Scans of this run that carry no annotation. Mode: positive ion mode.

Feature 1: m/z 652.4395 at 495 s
103.044 956
117.096 666
157.127 312
175.140 999
375.204 387
389.256 292
433.243 686
491.286 384
549.323 412
550.328 289
607.365 444
649.403 420
649.916 346
650.413 328

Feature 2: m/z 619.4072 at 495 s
117.098 109
131.075 76
233.181 48
261.228 59
279.237 75
307.225 45
337.237 381
338.242 96
540.002 60
583.394 396
583.897 221
584.401 95
617.436 71
619.407 999

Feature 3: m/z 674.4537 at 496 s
99.086 400
117.098 999
131.076 498
157.129 533
175.137 715
233.179 422
313.203 498
389.249 367
405.246 326
463.291 297
579.373 328
637.413 284
670.930 590
671.425 639

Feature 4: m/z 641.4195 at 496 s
99.087 17
117.096 42
157.127 21
175.137 26
313.201 15
389.219 25
389.259 21
447.257 35
447.290 16
505.299 23
581.381 14
612.411 35
612.919 21
641.418 999

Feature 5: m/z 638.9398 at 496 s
108.093 315
117.060 252
117.097 999
175.138 707
313.205 251
389.221 222
389.253 293
447.260 366
447.292 230
505.300 351
563.340 239
612.416 434
612.919 491
635.431 404

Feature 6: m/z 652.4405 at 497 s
99.086 422
115.081 464
117.097 834
157.110 441
175.138 633
361.221 343
375.204 493
389.249 456
535.345 341
648.907 458
649.413 999
649.908 368
650.072 328
650.413 703

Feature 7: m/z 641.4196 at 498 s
117.097 42
157.109 19
175.138 30
313.204 14
331.212 14
389.217 24
447.259 22
447.292 16
505.305 22
563.345 21
612.414 26
612.921 25
613.419 17
641.419 999

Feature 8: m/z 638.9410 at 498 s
117.061 348
117.097 899
175.138 872
233.178 509
313.204 402
389.219 415
389.255 444
447.257 664
505.297 461
563.340 488
612.415 999
612.914 437
621.377 523
635.419 476

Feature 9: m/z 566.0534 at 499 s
117.098 630
133.092 253
145.092 999
155.018 364
175.141 264
235.209 240
313.204 364
389.254 406
437.239 288
447.295 430
491.311 300
505.337 268
553.321 339
563.376 439

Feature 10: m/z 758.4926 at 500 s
99.087 24
117.097 70
157.110 36
157.127 27
175.138 54
233.180 27
389.255 26
447.295 29
449.236 31
507.282 23
623.364 31
681.404 28
739.444 28
758.493 999

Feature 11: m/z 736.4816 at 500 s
103.045 22
117.097 69
157.129 23
175.138 52
186.129 32
233.178 24
331.215 24
347.171 19
405.216 19
447.291 19
505.336 18
637.385 20
695.422 30
736.480 999

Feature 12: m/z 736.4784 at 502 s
103.045 18
117.097 69
157.109 34
175.138 54
186.130 32
233.180 38
313.200 21
389.254 41
447.295 23
463.254 23
579.337 19
637.381 21
695.416 27
736.479 999

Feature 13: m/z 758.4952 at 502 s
103.044 24
117.097 76
157.109 27
157.126 24
158.080 27
175.139 55
186.130 45
233.181 27
389.250 35
447.296 29
623.363 36
681.402 30
739.449 41
758.491 999

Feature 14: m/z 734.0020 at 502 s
99.087 312
117.097 999
157.111 287
157.129 326
175.138 840
233.180 544
389.252 284
405.214 379
447.297 341
463.252 296
521.291 341
637.377 410
695.415 349
730.491 577

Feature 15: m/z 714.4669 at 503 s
103.045 22
117.098 50
157.108 27
175.139 52
186.129 27
233.178 30
361.188 25
389.256 24
419.228 28
477.274 27
593.352 28
651.393 30
709.433 29
714.467 999

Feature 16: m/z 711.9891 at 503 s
103.045 530
117.097 999
157.109 496
157.127 417
175.139 743
233.179 519
313.204 392
389.257 526
419.229 425
477.265 432
535.309 397
593.351 500
651.394 494
709.432 495

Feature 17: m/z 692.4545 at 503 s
117.097 61
157.109 17
157.126 18
175.139 32
233.180 16
389.254 26
433.249 21
447.297 16
491.285 24
549.328 22
607.370 17
663.452 17
665.413 21
692.453 999

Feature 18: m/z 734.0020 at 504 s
87.051 194
103.046 199
117.097 469
157.126 177
175.138 311
186.129 181
233.181 187
389.252 239
637.380 195
695.419 182
729.991 268
730.494 999
730.993 581
731.492 185

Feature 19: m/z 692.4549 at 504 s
103.045 23
117.097 54
157.108 19
175.138 44
186.128 21
375.207 22
389.252 23
433.244 30
447.293 18
491.288 18
549.324 26
607.371 21
665.408 25
692.454 999

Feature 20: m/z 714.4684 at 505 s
103.046 23
117.096 66
175.138 53
186.131 24
233.181 28
313.202 25
389.254 35
419.225 26
447.295 28
505.340 20
593.354 23
651.397 39
709.439 34
714.468 999

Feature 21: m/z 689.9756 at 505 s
103.045 459
117.097 999
157.127 380
175.138 815
186.129 340
233.180 460
375.199 453
389.254 401
433.245 464
447.292 429
491.285 402
505.336 335
549.328 403
665.411 494

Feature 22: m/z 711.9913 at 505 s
117.097 655
157.127 203
175.138 490
361.186 224
389.254 237
447.293 206
477.275 207
593.352 246
708.481 999
708.795 409
708.978 427
709.131 439
709.447 465
710.449 236

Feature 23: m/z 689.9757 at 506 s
99.087 291
103.045 381
117.097 999
133.092 278
157.127 317
175.139 619
186.129 286
233.182 308
389.254 349
433.244 491
447.296 320
491.291 323
665.409 311
686.477 269

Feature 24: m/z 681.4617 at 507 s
103.045 444
117.097 960
157.128 308
175.139 748
371.245 309
375.202 647
433.245 571
491.284 606
549.325 495
607.367 425
665.408 572
678.417 577
679.444 999
679.773 661

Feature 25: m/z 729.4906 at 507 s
99.087 30
117.097 93
133.092 28
157.109 43
175.138 59
186.128 38
233.178 45
306.281 45
389.259 40
391.233 28
449.274 41
623.398 33
681.439 28
729.491 999

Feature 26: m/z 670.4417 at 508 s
117.062 24
117.096 58
157.129 23
175.138 51
233.180 26
331.213 22
389.221 28
389.255 23
447.264 34
505.299 34
563.343 26
621.381 23
641.435 29
670.441 999

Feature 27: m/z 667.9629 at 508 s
115.081 395
117.096 978
157.126 413
175.138 904
233.180 559
389.218 521
389.253 566
447.259 474
563.342 526
641.438 517
641.936 474
664.769 722
665.100 999
665.432 759

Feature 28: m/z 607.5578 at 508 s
117.097 559
149.138 346
157.128 224
175.140 457
257.227 182
369.355 999
370.361 436
389.252 298
447.296 296
505.338 330
563.378 208
604.445 366
605.431 285
606.056 356

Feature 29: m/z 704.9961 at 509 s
117.097 999
131.077 541
133.091 292
157.129 279
175.137 464
233.179 330
347.208 200
419.236 201
447.298 282
579.384 208
637.408 215
670.441 479
695.456 282
703.442 369

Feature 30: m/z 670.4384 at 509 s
117.060 25
117.096 52
175.138 40
331.214 23
389.250 25
447.257 35
447.298 27
505.302 24
505.340 23
563.343 23
621.388 24
641.436 32
641.945 25
670.440 999

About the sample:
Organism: Mus musculus
MS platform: impact
Extract: 50% methanol
Method: LC-MS C18 positive ESI, maXis Impact
Health: healthy
Material: feces
Infection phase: post
Treatment: uninfected control
Time: day 10 post-infection
Latitude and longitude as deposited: 32.84 N, 117.26 W
Accession: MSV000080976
